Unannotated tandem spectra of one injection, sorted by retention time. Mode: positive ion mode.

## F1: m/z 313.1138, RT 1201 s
91.0461 999
149.0600 505
225.1690 44
57.0171 41
99.0830 36
59.9650 26
71.0611 13
241.0600 10
54.9550 10

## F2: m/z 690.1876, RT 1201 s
95.0320 999
212.1750 545
213.1380 416
195.1721 362
96.1141 329
184.0560 268
110.0611 242
109.0190 234
81.0860 165
167.0450 135
630.9570 131
151.0471 128
66.9910 127
648.9971 98
548.9620 94
423.1081 92
194.0270 92
152.1840 90
426.5050 89
407.1530 89
186.9690 87
583.6750 85
185.0750 85
389.1850 84
384.7320 80
464.7731 80
501.8520 78
437.9590 78
229.9551 77
441.3200 75
179.1751 73
465.8220 72
423.7780 69
376.4420 66
603.4161 65
301.1740 64

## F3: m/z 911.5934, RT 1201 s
521.2980 999
413.3250 359
86.9820 180
521.9291 65
131.0760 44
520.8770 33
133.0651 31
651.4341 27
177.0831 23
150.1911 19
285.1111 19
175.1950 18
88.9870 16
368.2151 16
735.4171 16
793.3071 15
200.9120 14
315.1780 13
798.5210 13
100.0570 13
147.0760 12
373.9810 12
564.6860 12
107.8740 12
455.0370 11
679.0020 11
763.1860 11
433.9180 11
227.0860 11
607.8840 11
444.1340 10
795.3320 10

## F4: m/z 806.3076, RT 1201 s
184.0220 999
442.2570 136
86.0331 112
95.0390 94
625.5251 89
441.2230 58
83.0980 57
96.0930 56
442.9671 50
285.2480 45
97.0470 45
490.0810 44
790.2061 41
211.9021 40
749.5600 39
109.0091 34
538.0120 32
371.1220 32
240.9871 28
599.2440 27
84.0990 27
444.3810 26
750.1270 24
114.0830 23
773.3130 22
369.1900 22
463.1620 22
525.6450 22
702.1511 21
527.2780 21
387.2550 21
669.1030 21
99.0960 20
210.1170 20
740.1190 20
528.7560 20

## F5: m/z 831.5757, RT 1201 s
413.3660 999
441.3440 961
184.1371 834
831.5870 131
185.0240 86
301.1830 73
521.4370 52
648.5941 36
86.0110 34
440.9830 34
315.1920 32
685.4480 31
653.4610 30
414.3371 29
308.2171 27
417.4140 26
457.0720 26
663.0101 25
759.8840 22
585.2810 22
515.6000 22
648.2280 21
521.8190 19
447.9340 18
547.1721 18
483.5361 18
661.8740 18
625.2161 17
215.1260 17
221.8580 17
522.4640 17
606.8950 17
631.0480 16
609.3930 16
618.5560 15
343.3280 15

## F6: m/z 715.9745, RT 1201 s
426.7900 999
384.7711 872
578.9171 711
468.9590 688
483.7860 470
441.7310 422
510.7060 388
399.6690 364
511.0450 325
542.7841 317
606.0720 267
356.7340 246
563.9611 230
514.7401 228
605.7451 193
564.9540 156
591.8590 156
521.6750 128
527.0320 112
515.8100 108
371.8951 105
398.6960 105
499.6760 101
495.6671 92
479.9791 89
400.7601 85
456.1071 85
536.7930 80
484.1991 80
400.3371 80
553.0710 77
472.7900 77
537.8320 71
698.1470 69
356.4200 68
489.9320 67

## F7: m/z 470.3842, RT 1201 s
123.1230 999
138.0850 280
70.9410 279
95.0231 274
186.0511 240
328.2740 238
417.3061 228
61.9291 217
85.0140 177
102.1030 162
69.0400 147
202.0980 143
414.2350 136
57.9250 130
74.0400 121
97.0460 119
86.9551 111
266.1080 110
111.1320 107
267.2120 106
56.9220 104
88.0560 100
184.1150 99
370.2710 96
435.4571 83
169.0800 82
198.9461 79
89.1130 78
410.2740 75
244.9170 74
372.4581 72
203.0121 70
452.3330 70
104.8541 66
203.9130 64
96.0391 63

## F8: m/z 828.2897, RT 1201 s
184.0000 999
714.1190 212
812.3591 69
647.4940 60
713.1590 60
685.2751 41
627.2300 40
720.2861 37
712.0381 36
771.5300 36
628.3660 35
435.1370 32
561.4270 31
642.1060 30
356.0700 30
327.1911 28
86.0050 28
334.3770 27
468.7421 26
300.9950 24
794.3360 24
631.1900 23
574.3340 22
712.5580 22
360.8931 22
605.9830 21
123.8981 21
475.4750 20
515.5820 20
111.1360 20
554.6850 19
781.1490 19
570.8141 18
557.1661 18
600.0900 18
222.1230 18

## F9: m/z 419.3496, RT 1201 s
71.0620 999
148.9321 779
57.0340 395
166.9680 62
401.3820 30
233.2170 18
219.2310 12

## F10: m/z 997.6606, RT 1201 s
444.3240 999
500.3520 571
443.2700 527
445.3370 429
499.1970 321
501.2910 252
388.2621 150
389.0720 105
499.6650 102
387.3071 81
537.3910 81
523.2200 74
265.0290 73
198.2241 64
444.8450 62
802.8070 60
480.4901 56
672.1750 50
237.0951 49
934.5651 48
617.4070 47
562.0901 44
573.5770 43
508.4750 43
498.8630 42
104.1350 42
642.6200 40
295.2910 39
359.7350 39
641.7631 38
465.0220 37
469.9600 35
664.6120 35
332.0550 34
921.7440 33
206.9830 32

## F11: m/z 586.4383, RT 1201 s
500.3711 999
287.2180 763
89.0780 734
569.4300 724
444.3500 513
499.3611 462
283.3050 388
443.2050 341
286.1811 180
551.3511 173
184.1000 169
513.2090 161
531.2690 159
531.8060 153
267.1080 127
543.1980 112
80.9460 109
331.2200 102
413.2241 100
444.7030 99
457.3500 98
102.0260 95
525.3360 92
305.1541 92
471.9881 89
381.3000 88
365.0820 87
528.2271 85
156.1110 83
447.6871 82
544.4241 79
321.3481 79
470.3240 76
412.1770 75
70.8981 74
475.3500 73

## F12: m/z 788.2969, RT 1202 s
311.2220 999
310.2780 559
95.0680 118
267.3311 110
109.1181 81
113.1480 75
85.1171 75
83.0681 71
81.0781 65
184.0890 56
293.2491 52
69.0971 39
266.3110 39
250.1911 39
99.0130 37
123.1050 36
96.1190 34
151.1310 31
100.0311 31
98.1270 31
111.1400 30
124.0970 28
86.1220 25
292.1771 25
165.0750 24
71.0280 24
249.2561 23
270.2170 21
81.9941 19
138.0590 19
141.1110 18
84.0960 18
115.0390 17
110.1401 17
137.1051 16
112.1310 16

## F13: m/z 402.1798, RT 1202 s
226.0020 999
296.1501 810
99.0940 752
225.0900 708
239.9660 663
222.1210 481
239.0450 450
347.1671 441
299.9710 304
291.0190 289
221.0940 276
99.9980 270
171.1620 244
167.0221 209
295.1461 208
91.0701 186
314.0860 185
149.0150 178
299.0160 169
226.9980 164
167.9890 157
227.9720 154
235.1360 150
150.0850 130
291.3290 126
72.9870 118
128.9611 109
185.0600 84
81.0330 73
56.9561 64
385.3910 60
123.1050 56
133.1101 51
165.0680 48
291.6840 47
223.0551 45

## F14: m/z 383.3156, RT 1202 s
88.0841 999
56.9450 890
95.1001 861
71.0080 748
81.0960 595
85.0940 517
109.1001 471
123.1090 361
69.0620 341
70.0720 339
97.0240 333
83.0270 289
365.4210 259
137.1310 202
267.2361 200
197.0040 184
67.0130 180
111.0820 169
327.1300 166
213.1050 160
271.0920 157
135.1260 108
99.0510 102
187.1270 87
55.0040 85
144.9970 84
107.1210 80
149.0600 76
323.1480 75
121.0961 65
229.1570 64
125.0840 64
133.0170 63
159.0280 60
203.1551 58
102.1090 57

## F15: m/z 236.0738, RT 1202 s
219.0410 999
140.9890 452
95.0570 440
180.0960 392
56.9951 344
57.9510 138
104.0400 137
55.9520 132
105.0510 105
133.0270 93
58.9450 68
77.0570 58
178.8690 54
135.1090 45
171.0331 45
81.0060 37
159.1170 35
123.0031 29
110.1291 29
91.0130 27
162.1370 26
218.0530 26
109.0810 24
190.1910 24
106.9211 23
160.0810 23
178.0080 20
183.0960 19
194.0001 19
221.0141 19
152.0560 18
208.0300 17
121.1620 17
143.0941 16
111.0300 16
74.0041 16

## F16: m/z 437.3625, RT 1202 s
381.3181 999
401.3521 913
97.0461 434
233.2220 426
81.0680 393
419.2830 373
221.2381 361
109.0950 321
69.0640 287
123.1650 284
95.1190 279
83.0910 254
125.1260 230
151.0780 227
111.0900 218
149.0571 217
219.2420 207
71.0520 201
137.1410 197
56.9361 194
121.0800 194
181.0330 186
383.3040 173
165.0201 167
135.1050 157
235.2400 153
189.0860 150
237.2250 110
107.0590 109
67.0010 104
163.1490 101
251.1950 99
153.0850 91
139.0290 90
192.9671 87
275.2141 86

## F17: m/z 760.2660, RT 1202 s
490.0640 999
240.1890 613
534.0410 568
744.2890 446
266.1631 298
184.0051 254
284.2281 221
111.1260 141
283.0850 131
83.0280 126
68.9960 125
241.3000 120
126.0510 88
73.9770 87
298.9411 76
282.2070 74
185.1561 73
744.7111 66
361.1770 60
359.9750 57
166.9570 55
85.0820 54
299.7851 52
604.2531 51
431.0401 49
109.0330 47
300.7800 47
154.0720 46
418.9561 46
112.1220 46
490.9171 44
98.1260 44
301.2040 43
300.2710 43
355.0190 42
142.0490 40

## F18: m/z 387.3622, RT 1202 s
331.1880 999
275.1111 229
56.9771 65
85.0751 56
227.0211 27
149.0990 21
109.1200 20
95.0820 19
97.0451 19
83.0501 18
369.3760 17
225.1130 16
233.2401 16
287.2360 16
219.1541 15
121.1300 14
175.1200 13
123.1140 12
80.9960 11
241.1100 11
301.3280 11
223.1100 11
163.0981 10
73.0040 10

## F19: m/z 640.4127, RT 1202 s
445.3031 999
501.3411 793
444.2110 670
123.0420 451
467.3540 329
453.3830 310
81.0170 309
443.4761 280
444.8970 278
500.2271 270
355.1230 251
607.5610 246
165.0411 219
184.1060 216
341.1781 215
495.3720 200
499.3751 200
182.1050 190
94.8970 185
369.2050 184
600.5270 176
418.6771 176
326.1190 159
84.9920 157
383.2921 154
500.5910 147
511.2490 136
569.0411 136
144.0691 133
340.3490 129
88.0381 123
579.5840 118
268.0851 118
596.4550 118
607.0900 114
563.4520 114

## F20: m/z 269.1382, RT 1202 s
56.9831 999
99.0451 947
71.0851 675
99.9910 556
54.9190 401
158.1050 350
85.0360 278
69.0311 250
227.9511 144
45.9550 140
81.0110 139
88.0630 138
69.9540 115
109.0480 111
213.8031 111
84.0300 104
55.9161 104
142.0750 88
83.0370 82
200.0850 77
138.0211 75
164.0570 72
251.9481 71
196.1730 71
235.0740 59
57.9760 55
229.0050 55
123.8951 52
234.0311 50
255.1850 49
72.0911 46
119.1201 46
103.0361 43
173.9470 43
252.2940 42
210.1950 42

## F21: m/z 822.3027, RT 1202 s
184.0300 999
639.4690 178
79.0570 175
123.0580 114
490.0640 110
804.6710 93
139.9460 80
97.0751 65
95.1070 64
534.0100 48
70.9130 46
111.0881 45
85.0070 39
763.5041 37
573.9890 27
70.0880 27
762.4760 27
109.0881 25
308.2970 25
630.8931 23
640.2471 22
81.0120 21
121.0030 20
96.0450 19
522.3280 19
735.1370 19
82.9850 18
695.9400 18
347.0370 17
147.0160 16
702.3310 16
77.0941 16
516.0150 15
610.5021 15
551.9310 15
224.9150 15

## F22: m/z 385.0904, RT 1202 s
225.0161 999
239.0460 517
221.0910 470
356.6850 394
299.0110 273
148.9561 194
73.0331 175
227.0291 174
91.0340 156
167.0141 153
295.0460 144
99.0500 87
313.1021 65
281.0160 54
102.0870 51
123.0490 38
202.0570 34
229.0500 30
225.8210 22
110.9980 22
367.3820 22
283.0351 19
81.1111 18
57.0620 18
85.0841 16
284.6960 14
329.1011 13
183.9741 13
142.9501 13
215.9791 13
334.6890 13
169.9130 12
94.9560 12
285.1970 11
119.0220 11
71.0160 11

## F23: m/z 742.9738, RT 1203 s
299.0900 999
510.7600 771
537.9250 680
620.0500 527
300.0300 480
300.8670 424
149.0330 370
359.0420 329
91.0871 288
224.9370 278
360.8920 267
495.8640 266
416.9340 265
356.9260 240
281.0980 216
619.6570 199
426.6771 196
167.0550 185
453.8300 183
72.9690 180
341.0431 166
220.9070 163
346.7720 163
701.0750 160
411.7500 157
468.2891 143
482.9060 143
468.8760 141
361.2960 137
345.9211 134
496.3110 132
619.2740 123
467.5730 122
427.8860 117
282.9760 116
399.7161 114

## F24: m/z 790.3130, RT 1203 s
490.0001 999
312.2430 857
311.2260 832
534.0480 586
772.3800 411
294.3051 354
268.2271 315
310.3230 274
97.0891 274
83.0950 266
184.0220 264
69.0591 201
95.0981 177
85.1130 142
111.1301 130
113.1310 129
114.0750 89
96.1350 81
267.1741 81
182.2271 81
112.1050 80
71.0311 73
81.0301 69
138.0731 69
312.8220 68
646.2310 66
702.2971 61
73.9760 60
109.1270 58
123.0680 58
84.0241 54
269.2591 50
266.1660 49
98.0070 49
270.1730 49
140.0140 47

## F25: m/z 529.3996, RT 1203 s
184.0430 999
102.1421 499
510.3611 272
472.3360 118
86.1180 67
85.0681 62
258.2090 60
475.4770 45
108.9801 43
451.3990 36
89.1130 35
312.1861 30
439.1750 30
416.2801 29
493.5350 29
177.0180 27
123.1101 27
345.2241 26
455.1270 24
84.0351 23
295.1471 23
311.2511 23
328.0690 23
219.0210 21
457.1330 21
97.0020 21
142.9221 20
153.1120 20
186.0571 20
285.0421 20
69.0661 20
371.3470 20
141.8911 19
403.8940 17
174.9401 16
359.9480 15

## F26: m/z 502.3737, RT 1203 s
446.3231 999
502.3690 983
88.1100 385
445.2241 340
390.2870 202
361.2681 188
308.3160 161
389.1461 142
95.0340 116
485.3510 111
119.0490 105
135.0750 91
66.9561 88
71.0680 86
159.0500 81
442.1910 80
359.0870 79
133.0780 77
84.9280 76
88.9990 70
121.1631 69
247.1531 59
429.1200 57
113.1120 56
291.0460 54
382.2850 53
101.1070 49
209.0161 49
467.7240 48
74.0721 48
373.3141 48
109.0170 43
130.9271 43
335.0110 43
81.0321 42
123.0441 41

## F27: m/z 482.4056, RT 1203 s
217.0680 999
104.1360 641
184.0530 361
422.2780 356
283.1970 352
216.1490 331
133.0120 190
89.1200 165
341.1420 161
95.0520 119
464.4370 111
426.3541 103
366.1880 95
158.0510 87
84.9840 85
124.9671 85
226.0971 79
80.9940 74
195.1750 64
104.8930 64
446.2211 63
422.8451 59
465.3610 58
267.0630 57
447.4240 55
441.2210 54
177.0030 50
137.0911 50
107.1220 45
421.1901 44
429.4151 44
97.0900 43
256.9931 42
56.9600 39
121.1350 39
239.0691 38

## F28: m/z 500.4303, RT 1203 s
444.2940 999
388.2440 160
443.2960 141
387.2170 59
74.0370 16
332.1451 15

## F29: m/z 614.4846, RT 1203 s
97.0480 999
132.9991 959
89.0090 956
314.2610 336
149.1400 327
245.3090 295
415.3801 291
467.1810 290
556.3320 283
382.7580 268
508.7470 246
466.7770 244
561.4860 242
425.6811 242
369.2950 236
596.1550 228
109.0610 218
597.4180 215
550.9611 210
177.0171 209
439.1951 208
116.0560 207
235.2461 200
327.3560 193
579.5450 192
467.7310 189
71.0421 172
155.0690 172
263.2300 169
341.1230 166
87.0231 165
249.9471 164
445.1251 164
100.0590 159
327.8221 157
202.0480 155

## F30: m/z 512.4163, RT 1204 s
133.0530 999
456.3280 817
327.2231 519
379.1141 513
89.0260 479
84.9800 431
122.9331 348
477.5810 348
368.2570 342
184.1550 329
86.0310 300
400.0670 298
399.1180 280
307.2930 274
476.5400 265
267.1400 250
102.0100 240
452.4540 240
479.0941 216
453.4370 211
74.0530 204
311.9311 202
284.7580 197
80.9210 188
228.2461 188
109.0040 181
202.2170 181
494.9441 179
71.0450 174
494.3690 173
484.2580 162
168.9901 161
113.9250 159
446.2910 155
127.1511 154
495.6041 150

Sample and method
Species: Homo sapiens
Acquired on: Orbitrap Eclipse
Study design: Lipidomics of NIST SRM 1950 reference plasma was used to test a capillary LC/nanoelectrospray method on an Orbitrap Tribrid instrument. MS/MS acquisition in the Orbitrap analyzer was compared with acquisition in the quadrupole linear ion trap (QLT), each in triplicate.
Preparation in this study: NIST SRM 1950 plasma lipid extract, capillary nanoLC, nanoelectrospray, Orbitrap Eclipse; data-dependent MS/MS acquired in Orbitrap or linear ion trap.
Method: MS/MS in quadrupole linear ion trap
Material: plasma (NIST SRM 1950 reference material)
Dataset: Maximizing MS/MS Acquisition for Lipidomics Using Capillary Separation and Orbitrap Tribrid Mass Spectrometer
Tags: lipidomics, nanoLC, tribrid instrument
Repository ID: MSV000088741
